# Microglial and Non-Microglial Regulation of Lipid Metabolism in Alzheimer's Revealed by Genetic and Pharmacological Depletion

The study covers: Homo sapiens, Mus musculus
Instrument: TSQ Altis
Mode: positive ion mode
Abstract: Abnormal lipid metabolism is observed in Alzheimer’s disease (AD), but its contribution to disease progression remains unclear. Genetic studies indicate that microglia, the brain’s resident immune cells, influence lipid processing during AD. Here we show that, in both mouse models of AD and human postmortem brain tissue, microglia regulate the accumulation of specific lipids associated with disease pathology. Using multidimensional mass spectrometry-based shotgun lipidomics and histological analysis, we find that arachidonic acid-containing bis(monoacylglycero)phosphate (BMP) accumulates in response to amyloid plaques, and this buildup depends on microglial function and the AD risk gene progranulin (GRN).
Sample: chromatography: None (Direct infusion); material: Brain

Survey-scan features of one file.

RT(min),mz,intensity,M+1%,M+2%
6.13,745.5,3.7e5,-,-
6.13,864.6,3.6e5,-,-
6.14,730.4,7.6e5,-,-
6.14,647.6,3.5e5,-,-
6.14,889.5,3.5e5,-,-
6.15,674.1,3.5e5,-,-
6.17,879.5,3.6e5,-,-
6.17,746.8,3.6e5,-,-
6.18,940.6,6.2e5,-,-
6.18,892.7,3.7e5,-,-
6.19,647.2,4.0e5,65,-
6.19,646.5,3.5e5,-,-
6.19,751.1,3.4e5,-,-
6.21,687.6,3.9e5,-,-
6.22,779.8,6.4e5,-,-
6.23,658.5,4.9e5,-,-
6.26,871.4,6.2e5,-,-
6.26,961.6,5.1e5,-,-
6.26,944.1,3.3e5,-,-
6.27,890.8,3.7e5,-,-
6.27,666.1,3.4e5,-,-
6.29,748.5,4.0e5,-,-
6.29,601.4,3.8e5,-,-
6.29,605.0,3.8e5,-,-
6.30,661.3,3.5e5,-,-
6.31,928.8,7.1e5,-,-
6.31,749.4,6.4e5,-,-
6.31,605.4,4.9e5,-,-
6.31,874.5,3.8e5,-,-
6.34,666.4,5.9e5,-,-
6.35,835.5,7.3e5,-,-
6.35,831.8,3.5e5,-,-
6.37,663.5,3.8e5,-,-
6.37,640.7,3.7e5,-,-
6.38,700.0,3.3e5,-,-
6.39,667.4,5.3e5,69,-
6.39,751.8,3.5e5,-,-
6.42,653.7,3.9e5,-,-
6.42,654.5,3.8e5,-,-
6.43,628.1,5.3e5,-,-
